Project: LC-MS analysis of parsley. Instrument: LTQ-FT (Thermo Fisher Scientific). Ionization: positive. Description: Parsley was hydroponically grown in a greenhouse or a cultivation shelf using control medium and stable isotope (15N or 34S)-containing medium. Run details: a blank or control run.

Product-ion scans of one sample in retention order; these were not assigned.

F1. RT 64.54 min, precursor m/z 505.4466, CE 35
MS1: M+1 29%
(255.1422 55%)  (313.1233 100%)  (319.1337 13%)  (347.3791 15%)  (357.2263 37%)  (371.0014 22%)  (373.6935 14%)  (377.2515 27%)  (400.2874 12%)  (415.6784 14%)  (417.2572 30%)  (447.5178 17%)  (462.9545 15%)  (468.7885 9%)  (484.1444 26%)  (485.3359 27%)  (487.4853 87%)  (488.1472 45%)  (488.8344 21%)  (496.2380 25%)

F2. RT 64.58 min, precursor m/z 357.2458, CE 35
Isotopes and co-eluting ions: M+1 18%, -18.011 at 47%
(138.9891 13%)  (171.0657 2%)  (219.2470 5%)  (245.2763 2%)  (263.3313 4%)  (295.2290 2%)  (311.3259 3%)  (315.8127 20%)  (321.2965 9%)  (338.6926 39%)  (339.3199 100%)

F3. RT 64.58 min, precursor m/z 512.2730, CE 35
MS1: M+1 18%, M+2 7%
(203.8176 93%)  (220.2499 41%)  (239.2388 83%)  (375.4469 41%)  (420.2341 55%)  (438.1487 55%)  (467.2350 50%)  (471.3110 45%)  (485.0350 77%)  (492.0551 100%)  (495.3742 49%)

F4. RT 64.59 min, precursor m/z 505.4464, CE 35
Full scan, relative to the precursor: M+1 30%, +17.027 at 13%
(255.0801 87%)  (256.3130 31%)  (278.9492 27%)  (310.8212 71%)  (313.3226 100%)  (387.3915 21%)  (391.3531 48%)  (415.3901 19%)  (459.2736 93%)  (484.5681 44%)  (487.0741 91%)  (488.4153 81%)

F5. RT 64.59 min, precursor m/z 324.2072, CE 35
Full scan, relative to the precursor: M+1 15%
(212.0594 4%)  (268.1226 100%)  (269.1627 44%)  (306.7412 3%)  (307.3616 5%)

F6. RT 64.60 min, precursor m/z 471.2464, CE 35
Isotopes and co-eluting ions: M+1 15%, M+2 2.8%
(162.0178 5%)  (191.9335 6%)  (218.0260 17%)  (219.0392 9%)  (219.9621 9%)  (239.2886 6%)  (298.3324 17%)  (365.3288 9%)  (373.0062 8%)  (386.3766 13%)  (423.3718 5%)  (425.4978 11%)  (426.5077 12%)  (427.3100 9%)  (429.4798 9%)  (430.2331 54%)  (431.1247 100%)  (437.7986 7%)  (447.6526 5%)  (454.3667 45%)  (455.4485 11%)  (462.7523 15%)

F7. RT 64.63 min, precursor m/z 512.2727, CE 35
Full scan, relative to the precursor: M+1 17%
(185.0952 28%)  (213.1861 21%)  (281.3212 33%)  (284.0949 49%)  (294.1906 28%)  (304.3468 28%)  (325.0177 23%)  (330.1920 31%)  (396.2455 36%)  (404.3198 44%)  (466.0222 72%)  (476.2816 33%)  (480.8279 60%)  (489.9365 36%)  (493.7695 100%)  (494.5655 33%)

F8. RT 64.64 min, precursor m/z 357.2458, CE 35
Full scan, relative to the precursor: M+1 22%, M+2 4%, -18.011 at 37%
(139.0177 7%)  (217.2304 2%)  (315.0793 3%)  (315.8825 19%)  (321.3114 10%)  (339.3771 100%)

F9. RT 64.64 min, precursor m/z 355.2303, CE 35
(154.9869 2%)  (313.2700 24%)  (313.9165 100%)  (325.3225 2%)  (326.3917 74%)  (327.4017 25%)  (331.0548 19%)  (331.9084 17%)  (337.2487 90%)

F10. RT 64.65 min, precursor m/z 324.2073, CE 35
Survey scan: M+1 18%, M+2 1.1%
(212.1075 3%)  (247.2563 2%)  (268.1479 100%)  (269.1691 44%)  (307.1967 10%)

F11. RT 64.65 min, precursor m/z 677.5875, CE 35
(269.1939 28%)  (367.2220 28%)  (495.5334 47%)  (563.4625 36%)  (569.8602 33%)  (574.2762 69%)  (587.6562 19%)  (619.3266 86%)  (631.3337 33%)  (634.1743 33%)  (642.9850 17%)  (654.6304 100%)  (659.6078 58%)

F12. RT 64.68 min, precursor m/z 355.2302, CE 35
(215.1436 2%)  (261.3090 3%)  (266.9768 6%)  (295.1256 3%)  (309.1986 3%)  (313.7144 100%)  (319.3207 5%)  (331.0829 13%)  (331.8271 12%)  (337.3729 77%)  (346.2603 3%)

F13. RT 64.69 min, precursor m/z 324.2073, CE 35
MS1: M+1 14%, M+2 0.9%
(212.1320 3%)  (268.1474 100%)  (269.1499 52%)  (307.1823 10%)

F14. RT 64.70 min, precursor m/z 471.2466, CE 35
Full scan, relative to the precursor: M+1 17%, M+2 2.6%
(169.1029 5%)  (177.0830 5%)  (212.1526 4%)  (217.9053 20%)  (218.9677 11%)  (219.8749 11%)  (359.6500 9%)  (385.0076 6%)  (413.0356 8%)  (431.1890 100%)  (435.1361 7%)  (441.4256 5%)  (447.4985 20%)  (448.7579 32%)  (449.6953 9%)  (454.0134 22%)  (455.0180 14%)  (464.3890 10%)

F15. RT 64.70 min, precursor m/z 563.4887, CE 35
(255.2650 8%)  (313.1011 100%)  (333.3331 21%)  (381.4529 9%)  (389.1889 8%)  (447.3688 10%)  (457.1411 7%)  (461.6670 11%)  (485.1983 9%)  (489.0612 10%)  (505.2623 18%)  (513.7172 8%)  (516.1126 10%)  (517.6056 6%)  (531.4702 7%)  (533.1363 26%)  (536.0797 10%)  (545.3079 27%)  (546.2698 16%)

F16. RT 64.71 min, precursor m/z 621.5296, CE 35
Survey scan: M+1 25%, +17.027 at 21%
(197.1325 21%)  (255.0518 45%)  (262.7400 30%)  (323.3364 54%)  (339.9837 24%)  (368.2871 66%)  (370.3743 45%)  (371.1121 81%)  (396.4438 51%)  (493.8171 51%)  (560.4595 24%)  (563.8223 57%)  (576.4449 71%)  (580.6663 100%)  (602.1968 30%)  (603.2234 72%)  (604.6789 54%)

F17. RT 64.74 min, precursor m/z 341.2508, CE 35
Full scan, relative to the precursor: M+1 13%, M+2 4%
(120.9863 2%)  (134.9464 4%)  (136.8831 3%)  (245.0959 2%)  (299.1794 4%)  (323.2745 100%)

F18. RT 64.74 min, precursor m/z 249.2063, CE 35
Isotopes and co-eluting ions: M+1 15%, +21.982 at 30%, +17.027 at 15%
(100.9969 6%)  (114.8837 30%)  (116.9905 14%)  (133.0946 3%)  (172.9897 100%)  (189.0174 2%)  (191.0477 3%)  (193.0201 3%)  (203.1224 3%)  (207.9798 2%)  (208.9562 2%)  (231.1332 14%)  (240.0936 4%)

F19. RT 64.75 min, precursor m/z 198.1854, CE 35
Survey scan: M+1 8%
(66.9385 11%)  (68.8897 35%)  (72.0283 13%)  (78.9499 14%)  (80.9325 41%)  (82.9848 100%)  (92.9351 29%)  (95.0005 48%)  (97.0032 61%)  (99.9436 24%)  (106.9644 66%)  (109.0905 14%)  (110.9068 37%)  (114.0463 17%)  (121.0040 48%)  (124.0580 9%)  (125.1049 14%)  (128.1102 17%)  (137.9208 9%)  (142.0206 11%)  (157.0041 10%)  (180.1663 28%)

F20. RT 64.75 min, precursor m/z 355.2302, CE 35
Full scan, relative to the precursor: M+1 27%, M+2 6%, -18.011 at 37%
(267.1898 6%)  (295.2811 2%)  (297.1389 4%)  (313.8344 91%)  (319.2892 4%)  (326.3964 61%)  (327.3397 21%)  (331.7325 13%)  (337.1804 100%)

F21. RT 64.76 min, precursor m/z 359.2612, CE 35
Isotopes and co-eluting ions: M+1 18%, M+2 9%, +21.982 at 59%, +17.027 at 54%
(127.0337 4%)  (135.1483 2%)  (180.0870 2%)  (251.1002 5%)  (255.2873 3%)  (287.2238 3%)  (313.2468 8%)  (317.2849 3%)  (318.1082 6%)  (323.3987 13%)  (329.6713 3%)  (341.3364 100%)  (349.8836 4%)

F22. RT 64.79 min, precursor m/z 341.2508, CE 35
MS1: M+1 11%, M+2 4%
(120.9839 2%)  (135.0131 4%)  (146.9604 3%)  (231.1547 2%)  (247.2664 4%)  (305.2951 4%)  (312.3432 2%)  (323.2451 100%)

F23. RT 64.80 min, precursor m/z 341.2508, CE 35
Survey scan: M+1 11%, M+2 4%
(307.3048 5%)  (325.1507 100%)

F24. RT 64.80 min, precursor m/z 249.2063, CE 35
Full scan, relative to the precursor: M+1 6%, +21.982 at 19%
(100.9700 6%)  (114.8465 29%)  (173.0194 100%)  (174.9233 5%)  (187.0322 2%)  (189.1759 3%)  (193.1069 4%)  (203.1763 3%)  (208.0546 6%)  (221.2601 4%)  (231.0735 15%)

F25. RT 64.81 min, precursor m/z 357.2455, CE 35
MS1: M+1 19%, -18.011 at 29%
(217.1533 3%)  (247.2173 2%)  (251.2057 8%)  (258.9867 2%)  (273.1385 3%)  (276.0389 5%)  (283.3480 3%)  (306.6918 3%)  (313.0968 19%)  (314.3394 9%)  (315.1444 8%)  (315.8119 2%)  (323.3076 19%)  (336.2902 3%)  (341.3597 100%)

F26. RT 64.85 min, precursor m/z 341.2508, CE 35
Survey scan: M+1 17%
(135.0255 2%)  (283.2359 2%)  (296.7131 2%)  (299.0913 2%)  (305.2844 2%)  (323.3322 100%)

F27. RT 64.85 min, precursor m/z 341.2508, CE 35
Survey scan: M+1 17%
(307.3775 4%)  (325.2986 100%)

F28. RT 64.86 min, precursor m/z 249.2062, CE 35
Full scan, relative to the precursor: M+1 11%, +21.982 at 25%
(101.0205 3%)  (114.9874 27%)  (117.0310 10%)  (134.9792 2%)  (161.1138 3%)  (173.0260 100%)  (175.0954 9%)  (193.0642 4%)  (208.0059 9%)  (221.1178 4%)  (229.0853 3%)  (231.0926 19%)  (240.2059 4%)

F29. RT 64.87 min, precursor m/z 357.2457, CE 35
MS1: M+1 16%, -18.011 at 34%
(173.2070 6%)  (197.0939 4%)  (201.9883 2%)  (235.2010 2%)  (247.2768 2%)  (251.1127 6%)  (275.0264 6%)  (276.0517 7%)  (313.1615 9%)  (314.3634 4%)  (315.1383 8%)  (317.8837 13%)  (323.3517 12%)  (341.4099 100%)  (346.9002 3%)  (349.8804 4%)

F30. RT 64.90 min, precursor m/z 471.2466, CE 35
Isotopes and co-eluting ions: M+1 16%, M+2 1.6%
(217.9156 49%)  (219.8438 6%)  (239.1836 3%)  (273.1293 3%)  (281.7326 4%)  (297.2743 3%)  (313.8227 3%)  (327.3025 3%)  (331.0522 4%)  (342.1600 5%)  (413.6542 3%)  (415.1966 6%)  (430.2232 100%)  (444.0490 11%)  (446.3903 3%)  (448.2406 10%)  (452.2804 14%)  (453.3254 36%)  (454.5407 22%)  (455.9805 3%)  (456.9110 4%)  (461.9315 5%)

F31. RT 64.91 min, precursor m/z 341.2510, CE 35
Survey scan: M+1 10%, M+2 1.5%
(301.8996 4%)  (307.2065 3%)  (325.3269 100%)

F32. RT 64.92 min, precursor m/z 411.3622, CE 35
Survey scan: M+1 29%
(156.9969 9%)  (163.1777 6%)  (183.9583 7%)  (195.0185 5%)  (197.1766 5%)  (199.1454 14%)  (215.1544 12%)  (253.2672 12%)  (257.1627 13%)  (275.2389 5%)  (318.2639 5%)  (323.2645 6%)  (333.7482 6%)  (337.3556 5%)  (340.2495 9%)  (351.4126 8%)  (364.9034 14%)  (367.2624 9%)  (370.3354 17%)  (383.4642 14%)  (388.8222 8%)  (393.3134 100%)

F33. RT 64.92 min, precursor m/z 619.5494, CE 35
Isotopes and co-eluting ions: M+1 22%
(269.0861 34%)  (306.3374 27%)  (321.0886 27%)  (322.9547 24%)  (369.1021 100%)  (427.1133 33%)  (485.3296 58%)  (505.5955 21%)  (531.7739 24%)  (533.5257 37%)  (540.0444 21%)  (548.5554 30%)  (578.2938 39%)  (601.3782 85%)  (610.6365 39%)

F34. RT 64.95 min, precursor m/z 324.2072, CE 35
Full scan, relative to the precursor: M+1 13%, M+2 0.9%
(212.0493 3%)  (268.1322 100%)

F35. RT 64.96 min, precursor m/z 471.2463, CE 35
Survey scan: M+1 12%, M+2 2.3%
(172.0698 3%)  (176.8658 6%)  (218.0487 70%)  (278.9852 3%)  (312.9921 2%)  (321.3273 3%)  (345.2011 3%)  (367.3263 2%)  (415.3805 2%)  (430.1125 100%)  (446.0060 3%)  (447.3960 23%)  (448.1303 4%)  (453.4798 5%)  (454.5391 10%)  (462.5307 4%)

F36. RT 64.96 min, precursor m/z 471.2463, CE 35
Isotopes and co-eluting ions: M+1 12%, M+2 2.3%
(148.0889 4%)  (217.9739 11%)  (218.9847 23%)  (245.8088 10%)  (247.9724 11%)  (308.3596 19%)  (312.3299 12%)  (315.2675 22%)  (358.9578 21%)  (367.2251 8%)  (371.3773 10%)  (385.0968 22%)  (406.1134 22%)  (409.3554 12%)  (416.4568 12%)  (429.3463 10%)  (430.3227 31%)  (431.1947 100%)  (444.4604 16%)  (450.8162 17%)  (454.1482 75%)  (463.7359 20%)

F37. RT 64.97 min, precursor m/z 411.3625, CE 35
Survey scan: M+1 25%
(139.1225 3%)  (151.0829 3%)  (163.0056 7%)  (191.1966 4%)  (201.2594 15%)  (205.1091 3%)  (225.1407 5%)  (233.8881 3%)  (239.2216 5%)  (241.2264 3%)  (257.2272 3%)  (259.3017 3%)  (275.1835 3%)  (283.0336 3%)  (337.2718 6%)  (348.7396 4%)  (366.4391 5%)  (392.7486 18%)  (393.4165 100%)  (394.3023 17%)  (402.4218 8%)  (407.4460 3%)

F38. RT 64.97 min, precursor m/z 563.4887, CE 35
(210.1205 6%)  (213.0844 8%)  (216.9177 8%)  (233.1218 34%)  (249.0059 7%)  (255.2558 36%)  (312.1481 7%)  (313.3319 37%)  (323.9728 10%)  (327.3229 10%)  (366.3220 9%)  (369.2186 8%)  (370.3831 8%)  (371.1726 11%)  (412.8303 23%)  (427.2347 9%)  (517.4148 7%)  (532.9398 8%)  (545.1049 100%)  (545.7803 9%)

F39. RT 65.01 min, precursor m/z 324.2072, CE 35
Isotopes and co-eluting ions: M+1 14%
(212.1463 4%)  (268.2326 100%)

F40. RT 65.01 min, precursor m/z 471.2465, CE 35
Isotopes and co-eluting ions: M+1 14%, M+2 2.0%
(177.0654 4%)  (217.9202 44%)  (261.8013 3%)  (281.2415 2%)  (304.0555 4%)  (384.4501 4%)  (391.0753 4%)  (415.4061 3%)  (430.1152 100%)  (447.3708 14%)  (448.0322 17%)  (452.5421 3%)  (453.1961 13%)  (462.1080 4%)

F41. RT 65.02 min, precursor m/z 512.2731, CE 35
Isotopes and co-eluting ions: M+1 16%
(225.1405 48%)  (254.8408 44%)  (288.1849 61%)  (308.3364 61%)  (370.7142 70%)  (389.1512 88%)  (390.6704 61%)  (409.4540 43%)  (423.4466 61%)  (451.4882 96%)  (465.9131 39%)  (473.6837 35%)  (477.3095 100%)  (484.3170 96%)  (485.5223 57%)

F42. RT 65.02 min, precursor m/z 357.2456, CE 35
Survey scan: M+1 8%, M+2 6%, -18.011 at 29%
(256.9885 2%)  (315.0979 5%)  (315.9735 12%)  (321.2888 11%)  (338.6533 28%)  (339.3222 100%)  (348.4041 3%)

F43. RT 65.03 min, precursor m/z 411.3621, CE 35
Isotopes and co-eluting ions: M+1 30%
(143.1778 5%)  (157.0118 8%)  (160.8553 4%)  (173.9924 5%)  (201.1866 4%)  (217.0687 6%)  (225.1572 6%)  (229.1886 4%)  (233.2905 8%)  (249.3033 4%)  (255.2871 5%)  (310.3550 8%)  (327.1752 7%)  (341.3353 4%)  (365.2176 7%)  (369.0493 8%)  (370.2358 17%)  (383.7119 5%)  (391.3175 7%)  (393.3890 100%)  (394.3382 11%)  (402.0751 11%)

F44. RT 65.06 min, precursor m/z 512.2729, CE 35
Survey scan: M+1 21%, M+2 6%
(199.2461 47%)  (217.2286 51%)  (231.9449 26%)  (260.8710 43%)  (293.1747 40%)  (301.2960 71%)  (313.3584 40%)  (361.2482 23%)  (362.4185 26%)  (440.7073 23%)  (453.0916 60%)  (453.9045 49%)  (466.4634 60%)  (469.0190 57%)  (491.2586 34%)  (493.4363 60%)  (494.7092 100%)

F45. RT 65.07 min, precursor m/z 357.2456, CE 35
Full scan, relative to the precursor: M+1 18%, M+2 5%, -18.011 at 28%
(269.0473 2%)  (315.8610 14%)  (321.3712 10%)  (339.2578 100%)

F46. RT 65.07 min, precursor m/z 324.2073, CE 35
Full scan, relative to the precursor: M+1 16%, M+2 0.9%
(212.1439 3%)  (268.1391 100%)  (269.1549 52%)  (307.2379 9%)

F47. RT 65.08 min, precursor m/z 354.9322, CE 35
(295.3319 5%)  (308.2233 2%)  (309.2874 2%)  (313.1732 49%)  (313.9767 72%)  (318.8162 4%)  (326.3826 100%)  (327.3468 20%)  (331.1589 34%)  (332.1175 3%)  (336.2877 28%)  (337.3530 55%)  (339.2266 3%)  (345.2547 2%)

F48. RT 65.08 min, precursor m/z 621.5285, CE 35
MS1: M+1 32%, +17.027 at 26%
(254.8195 39%)  (313.1783 100%)  (387.3023 61%)  (419.2669 48%)  (428.5059 48%)  (485.2772 61%)  (489.4238 48%)  (519.3640 39%)  (539.2538 48%)  (546.4705 53%)  (561.8046 53%)  (563.3548 79%)  (569.3767 44%)  (571.9848 61%)  (577.6518 64%)  (580.0638 45%)  (598.0817 83%)  (602.1982 48%)  (609.6029 65%)

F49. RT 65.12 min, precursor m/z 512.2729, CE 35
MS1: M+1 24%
(240.2503 11%)  (294.3246 22%)  (309.2592 12%)  (385.1952 11%)  (390.9484 16%)  (398.3942 15%)  (452.7820 19%)  (453.5091 7%)  (465.3301 17%)  (474.3117 14%)  (484.4793 14%)  (494.3842 100%)  (495.4813 29%)  (497.7164 19%)  (502.9250 10%)

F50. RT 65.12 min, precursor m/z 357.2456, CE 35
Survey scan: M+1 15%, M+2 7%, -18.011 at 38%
(184.9671 2%)  (245.2285 4%)  (263.0253 2%)  (303.1356 2%)  (311.3365 3%)  (314.6826 4%)  (315.3286 2%)  (316.0426 12%)  (321.3905 6%)  (338.6800 33%)  (339.3131 100%)

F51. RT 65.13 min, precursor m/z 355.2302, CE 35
(267.0981 6%)  (295.2215 4%)  (313.3787 49%)  (314.0566 100%)  (319.2109 7%)  (326.3909 80%)  (327.3825 23%)  (331.1992 20%)  (332.0455 10%)  (336.7141 9%)  (337.3703 86%)

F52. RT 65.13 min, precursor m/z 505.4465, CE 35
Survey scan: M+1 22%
(255.2056 100%)  (294.3070 27%)  (313.1073 50%)  (329.0464 21%)  (333.0692 19%)  (370.8128 36%)  (377.8483 21%)  (427.1462 19%)  (445.1937 21%)  (458.3538 16%)  (459.3798 21%)  (460.7047 26%)  (470.8622 21%)  (485.5820 18%)  (487.1115 36%)  (488.3908 61%)  (496.0406 47%)

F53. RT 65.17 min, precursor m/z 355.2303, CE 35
(238.9912 4%)  (296.2798 2%)  (309.1527 5%)  (313.3360 36%)  (314.0431 100%)  (319.2487 7%)  (326.3786 63%)  (327.3613 28%)  (331.1667 18%)  (332.0539 12%)  (337.2989 93%)

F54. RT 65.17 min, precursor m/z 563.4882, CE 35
(196.9723 16%)  (307.2581 10%)  (312.1471 11%)  (313.1882 46%)  (324.1557 11%)  (369.2595 6%)  (371.3480 46%)  (390.9913 18%)  (405.2043 31%)  (429.0212 21%)  (451.6827 16%)  (487.2795 9%)  (519.2963 13%)  (520.4048 8%)  (536.3952 8%)  (545.3954 100%)  (546.3226 24%)  (557.1569 8%)

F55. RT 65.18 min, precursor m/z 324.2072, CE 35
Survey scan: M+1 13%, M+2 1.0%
(211.9818 4%)  (268.1143 100%)  (269.1636 40%)  (307.1855 8%)

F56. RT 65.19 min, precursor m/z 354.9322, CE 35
(130.8941 3%)  (203.1401 2%)  (211.2267 2%)  (214.0659 2%)  (229.0174 2%)  (239.0803 5%)  (267.0354 10%)  (294.1961 3%)  (295.3246 7%)  (301.1274 4%)  (309.2763 3%)  (331.1986 67%)  (332.1758 4%)  (336.2916 36%)  (337.3310 100%)

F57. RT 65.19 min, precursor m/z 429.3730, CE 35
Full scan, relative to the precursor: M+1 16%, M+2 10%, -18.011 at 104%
(147.1569 7%)  (159.1630 5%)  (177.1469 6%)  (199.2008 5%)  (209.9933 6%)  (229.2467 13%)  (246.2661 8%)  (250.9031 5%)  (277.3303 4%)  (313.3899 7%)  (318.9864 6%)  (326.3029 4%)  (329.3183 7%)  (353.0665 5%)  (369.1501 4%)  (383.4010 15%)  (387.9476 7%)  (393.3965 24%)  (400.9264 4%)  (407.7074 5%)  (411.4435 100%)  (412.3114 16%)

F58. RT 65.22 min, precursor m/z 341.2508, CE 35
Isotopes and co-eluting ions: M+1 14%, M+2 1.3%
(121.0372 3%)  (135.1657 3%)  (149.0673 2%)  (299.2347 3%)  (300.0378 2%)  (305.2167 4%)  (312.3777 8%)  (323.3142 100%)

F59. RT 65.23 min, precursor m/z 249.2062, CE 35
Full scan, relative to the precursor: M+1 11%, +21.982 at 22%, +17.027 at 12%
(100.9049 3%)  (114.9261 39%)  (116.9293 12%)  (122.9390 2%)  (133.0514 7%)  (172.9774 100%)  (174.9763 16%)  (193.2408 4%)  (203.1776 2%)  (207.9326 4%)  (221.1666 3%)  (231.1566 19%)  (232.1310 2%)

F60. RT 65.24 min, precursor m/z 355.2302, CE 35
(255.3222 4%)  (267.1893 4%)  (295.3243 2%)  (313.2119 29%)  (314.0106 99%)  (319.2814 5%)  (326.3998 70%)  (327.3719 28%)  (330.9860 13%)  (332.2786 4%)  (337.2487 100%)
